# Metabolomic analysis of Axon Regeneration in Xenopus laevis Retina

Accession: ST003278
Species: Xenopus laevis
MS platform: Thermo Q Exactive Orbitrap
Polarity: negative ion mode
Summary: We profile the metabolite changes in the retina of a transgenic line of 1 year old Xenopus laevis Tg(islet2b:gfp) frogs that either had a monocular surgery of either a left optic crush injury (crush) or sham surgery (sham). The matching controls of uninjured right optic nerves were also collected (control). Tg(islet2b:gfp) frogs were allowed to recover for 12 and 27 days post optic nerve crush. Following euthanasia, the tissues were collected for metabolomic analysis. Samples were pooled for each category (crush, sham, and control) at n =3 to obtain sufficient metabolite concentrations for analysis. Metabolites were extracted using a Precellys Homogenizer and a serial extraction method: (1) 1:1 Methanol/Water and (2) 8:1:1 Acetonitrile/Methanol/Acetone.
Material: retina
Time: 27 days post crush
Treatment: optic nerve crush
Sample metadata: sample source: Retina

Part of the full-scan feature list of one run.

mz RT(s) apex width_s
189.857 6 4.1e4 8
137.008 6 2.7e4 3
142.896 6 2.3e4 4
107.993 6 1.9e4 5
129.975 6 1.3e4 6
192.928 6 9.1e3 3
159.868 6 8.5e3 3
307.773 6 1.9e3 12
326.830 7 6.6e3 10
236.759 7 3.2e3 14
306.773 7 2.6e3 12
141.867 7 2.3e3 6
404.846 7 2.1e3 6
173.867 9 2.2e3 9
316.948 11 2.1e4 6
146.938 11 1.9e4 9
126.880 11 9.3e3 10
332.922 11 7.5e3 8
257.819 11 7.0e3 9
452.923 11 4.9e3 12
325.833 11 4.7e3 20
318.798 11 3.4e3 13
520.910 11 2.8e3 13
306.919 11 2.7e3 9
394.891 11 2.5e3 6
468.897 11 2.1e3 7
248.960 12 3.9e4 4
172.867 12 3.6e4 4
421.227 12 3.3e4 4
305.963 12 2.9e4 4
189.931 12 2.8e4 4
307.961 12 2.6e4 4
142.896 12 2.4e4 4
158.846 12 2.3e4 9
157.870 12 2.0e4 8
182.896 12 1.9e4 4
196.946 12 1.7e4 5
178.815 12 1.5e4 4
258.916 12 1.5e4 4
82.953 12 1.4e4 4
235.926 12 1.3e4 6
159.869 12 1.3e4 5
104.953 12 1.2e4 7
232.764 12 1.1e4 4
135.970 12 1.1e4 12
230.766 12 1.1e4 8
176.817 12 1.0e4 9
144.894 12 1.0e4 4
248.887 12 1.0e4 5
336.859 12 9.8e3 12
309.958 12 9.3e3 4
98.906 12 9.0e3 4
384.936 12 8.9e3 10
264.935 12 8.9e3 9
144.893 12 8.7e3 4
191.854 12 8.6e3 9
179.902 12 8.6e3 4
170.943 12 8.4e3 6
188.932 12 8.4e3 6
118.013 12 7.9e3 7
231.931 12 7.7e3 10
234.761 12 7.3e3 9
215.868 12 6.9e3 5
255.822 12 6.8e3 9
152.925 12 6.7e3 4
100.904 12 6.6e3 6
325.184 12 6.3e3 6
197.889 12 6.2e3 5
257.919 12 6.2e3 10
174.864 12 6.1e3 9
238.932 12 6.1e3 8
316.801 12 5.9e3 5
89.023 12 5.6e3 10
224.803 12 5.4e3 15
169.873 12 5.4e3 5
185.865 12 5.2e3 9
118.930 12 5.1e3 5
146.965 12 5.0e3 13
250.884 12 5.0e3 6
214.880 12 5.0e3 14
311.169 12 5.0e3 5
84.950 12 4.9e3 6
181.899 12 4.9e3 4
206.012 12 4.8e3 4
194.924 12 4.7e3 7
154.923 12 4.6e3 4
335.862 12 4.5e3 12
197.963 12 4.4e3 8
108.934 12 4.2e3 13
238.858 12 4.1e3 6
225.897 12 4.1e3 5
326.903 12 4.1e3 14
400.909 12 3.8e3 10
146.891 12 3.7e3 12
119.946 12 3.6e3 6
258.047 12 3.6e3 5
159.878 12 3.4e3 10
217.865 12 3.3e3 10
100.903 12 3.3e3 5
194.103 12 3.1e3 7
110.933 12 3.1e3 16
130.957 12 3.1e3 10
105.018 12 3.1e3 7
338.859 12 3.0e3 8
159.886 12 3.0e3 6
240.929 12 2.7e3 7
75.007 12 2.6e3 10
253.773 12 2.5e3 20
789.442 12 2.5e3 6
267.953 12 2.4e3 8
87.719 12 2.3e3 6
442.894 12 2.1e3 4
246.125 12 2.1e3 14
297.827 12 1.9e3 15
297.153 12 1.8e3 7
216.877 13 1.9e3 23
249.942 13 1.8e3 10
87.714 14 2.0e3 13
212.979 15 3.8e4 7
146.938 17 1.5e4 4
87.715 21 2.6e3 9
248.960 22 3.8e4 4
172.867 22 3.6e4 8
128.959 22 3.5e4 4
146.938 22 3.4e4 4
139.001 22 3.1e4 14
158.846 22 2.9e4 4
189.931 22 2.8e4 4
142.896 22 2.3e4 13
182.896 22 1.9e4 4
129.975 22 1.9e4 4
316.948 22 1.8e4 4
178.815 22 1.8e4 4
258.916 22 1.7e4 4
186.103 22 1.6e4 4
166.832 22 1.5e4 4
136.909 22 1.5e4 4
135.970 22 1.4e4 4
126.880 22 1.3e4 4
179.902 22 1.2e4 5
232.764 22 1.2e4 4
235.926 22 1.2e4 4
163.839 22 1.2e4 4
336.859 22 1.1e4 8
384.936 22 1.0e4 4
255.822 22 1.0e4 5
191.854 22 1.0e4 4
264.935 22 9.8e3 4
422.230 22 9.4e3 4
196.946 22 9.4e3 7
234.761 22 8.9e3 8
256.049 22 8.5e3 4
188.932 22 7.9e3 8
231.931 22 7.9e3 8
326.830 22 7.2e3 8
185.865 22 7.1e3 4
325.185 22 6.3e3 7
214.880 22 6.1e3 4
128.877 22 5.7e3 5
174.864 22 5.5e3 8
112.982 22 5.2e3 8
145.941 22 5.1e3 8
172.083 22 5.0e3 5
228.994 22 4.8e3 22
311.169 22 4.7e3 7
339.200 22 4.1e3 9
117.018 22 3.8e3 10
141.867 22 3.3e3 8
308.964 22 3.0e3 21
386.841 22 2.5e3 9
135.912 22 2.0e3 9
789.447 22 1.9e3 9
107.993 24 2.1e4 15
144.991 24 1.6e4 15
177.865 24 1.4e4 29
102.956 24 1.1e4 13
169.834 24 4.7e3 29
118.013 24 3.9e3 13
199.886 24 2.0e3 8
87.719 25 1.9e3 10
91.001 26 1.3e4 8
210.884 26 2.8e3 28
90.979 26 2.7e3 10
179.863 26 2.7e3 12
187.860 27 3.9e4 4
138.859 27 3.8e4 10
87.715 27 2.2e3 16
196.852 30 1.9e3 13
82.971 31 3.5e4 4
173.828 31 2.9e3 12
123.901 32 1.4e4 4
138.005 32 7.3e3 9
187.894 32 5.2e3 28
180.878 32 3.5e3 8
121.003 32 2.7e3 16
172.091 32 2.5e3 10
245.989 32 2.4e3 17
168.989 33 1.7e4 17
105.959 33 1.4e4 14
386.075 33 1.2e4 17
193.815 33 1.1e4 14
381.160 33 1.0e4 19
310.733 33 4.9e3 16
336.078 33 4.4e3 13
172.867 34 3.9e4 4
305.963 34 3.8e4 9
421.227 34 3.7e4 4
146.938 34 3.6e4 4
248.960 34 3.4e4 4
189.931 34 2.9e4 4
158.846 34 2.9e4 4
142.896 34 2.8e4 8
159.869 34 2.8e4 8
160.843 34 2.6e4 4
164.004 34 2.3e4 8
227.794 34 2.1e4 19
316.948 34 1.9e4 4
129.975 34 1.8e4 4
214.135 34 1.7e4 9
176.817 34 1.7e4 4
258.916 34 1.7e4 5
178.815 34 1.6e4 10
166.832 34 1.6e4 4
200.119 34 1.4e4 9
232.764 34 1.3e4 4
235.926 34 1.3e4 4
336.859 34 1.2e4 9
144.894 34 1.2e4 10
230.766 34 1.2e4 4
126.880 34 1.1e4 4
244.807 34 1.1e4 17
191.855 34 1.0e4 8
179.902 34 9.8e3 4
257.819 34 9.7e3 4
264.935 34 9.1e3 8
196.946 34 8.4e3 4
173.084 34 8.4e3 9
255.822 34 8.1e3 4
188.932 34 8.0e3 5
256.049 34 7.9e3 5
186.001 34 7.8e3 7
326.830 34 7.5e3 4
384.936 34 7.3e3 8
169.873 34 7.2e3 7
332.922 34 7.1e3 8
325.185 34 6.9e3 4
335.862 34 6.6e3 9
316.801 34 6.6e3 4
152.924 34 6.4e3 6
314.729 34 6.3e3 19
185.865 34 5.9e3 9
197.889 34 5.7e3 4
174.864 34 5.4e3 8
118.930 34 5.3e3 7
194.924 34 5.3e3 8
181.899 34 5.1e3 5
127.896 34 4.9e3 5
146.965 34 4.9e3 5
108.934 34 4.6e3 12
238.932 34 4.5e3 9
250.112 34 4.4e3 16
117.018 34 4.3e3 9
257.919 34 4.1e3 10
119.946 34 4.0e3 4
253.773 34 3.9e3 9
168.875 34 3.8e3 15
236.096 34 3.8e3 8
181.860 34 3.5e3 22
141.867 34 3.5e3 8
179.863 34 3.4e3 15
267.748 34 3.4e3 20
160.867 34 3.2e3 18
258.046 34 3.2e3 13
255.771 34 3.1e3 10
139.896 34 3.1e3 15
135.912 34 2.8e3 9
187.106 34 2.6e3 9
277.131 34 2.5e3 27
314.112 34 2.4e3 23
352.073 34 2.2e3 21
157.862 34 2.1e3 8
102.901 34 2.0e3 16
209.004 34 1.8e3 38
993.252 34 1.8e3 14
144.991 35 1.6e4 16
169.833 35 1.6e4 26
68.994 35 1.5e4 21
177.865 35 1.4e4 14
179.862 35 7.2e3 29
352.854 35 2.2e3 8
262.976 36 6.5e3 18
145.941 36 6.3e3 8
259.001 36 4.8e3 27
418.081 36 4.2e3 17
594.322 36 3.8e3 16
248.802 36 3.8e3 14
222.080 36 3.6e3 17
208.987 36 3.2e3 34
345.183 36 3.0e3 19
287.078 36 2.2e3 9
160.868 36 2.1e3 17
233.827 36 2.1e3 19
269.746 36 2.0e3 16
121.912 36 1.8e3 10
246.805 37 9.9e3 17
312.973 37 5.2e3 17
391.189 37 5.1e3 19
362.970 37 3.8e3 18
229.791 37 2.9e3 26
789.424 37 2.4e3 20
197.922 37 1.9e3 14
139.001 38 3.7e4 12
146.938 38 2.6e4 4
189.931 38 2.6e4 4
298.943 38 1.5e4 6
235.926 38 1.2e4 4
126.880 38 1.2e4 4
125.899 38 1.1e4 12
163.839 38 1.1e4 4
196.946 38 8.9e3 4
312.731 38 8.3e3 17
125.898 38 7.4e3 12
128.877 38 5.9e3 4
118.004 38 5.7e3 22
159.878 38 5.1e3 13
328.128 38 4.9e3 10
180.813 38 4.7e3 4
383.157 38 4.0e3 22
180.812 38 3.7e3 20
174.094 38 3.7e3 29
171.830 38 3.5e3 27
300.097 38 3.0e3 22
382.164 38 2.4e3 20
387.078 38 1.9e3 17
231.829 38 1.9e3 19
87.002 39 4.8e3 4
159.868 40 9.8e3 13
87.711 40 2.1e3 5
187.041 46 1.6e4 5
112.987 46 2.9e3 7
177.865 47 6.2e3 5
82.971 48 4.1e4 4
189.857 48 3.7e4 9
158.846 48 2.1e4 4
107.993 48 2.0e4 3
102.956 48 1.0e4 4
84.950 48 3.6e3 5
221.800 49 4.1e4 7
135.970 50 8.4e3 5
189.857 51 3.6e4 5
191.854 51 6.6e3 7
87.711 51 1.9e3 6
162.833 51 1.8e3 9
193.815 52 3.4e4 10
157.872 52 3.2e4 5
180.972 52 3.1e4 4
187.041 52 3.0e4 5
138.859 52 3.0e4 8
137.008 52 2.8e4 3
126.880 52 2.5e4 7
232.764 52 2.4e4 7
146.938 52 2.2e4 5
248.960 52 2.1e4 6
230.766 52 2.1e4 7
128.958 52 2.0e4 4
189.931 52 1.9e4 4
182.896 52 1.6e4 3
257.819 52 1.4e4 5
128.877 52 1.4e4 7
234.761 52 1.3e4 8
258.916 52 1.2e4 7
174.864 52 1.2e4 7
255.822 52 1.2e4 6
164.004 52 1.1e4 9
129.975 52 1.1e4 4
136.909 52 1.0e4 4
178.880 52 9.9e3 12
336.859 52 9.3e3 5
235.926 52 8.4e3 5
179.902 52 8.0e3 10
186.045 52 7.4e3 20
326.830 52 7.4e3 7
192.928 52 7.2e3 7
162.835 52 7.2e3 5
169.873 52 6.7e3 12
180.878 52 6.6e3 4
384.935 52 5.9e3 5
316.801 52 5.7e3 4
490.072 52 5.7e3 4
488.075 52 5.1e3 7
159.844 52 4.8e3 4
185.865 52 4.7e3 9
188.932 52 4.6e3 10
197.889 52 4.4e3 8
332.922 52 4.4e3 5
236.759 52 4.3e3 7
318.798 52 4.1e3 9
112.982 52 4.1e3 31
118.930 52 3.5e3 7
253.773 52 3.1e3 10
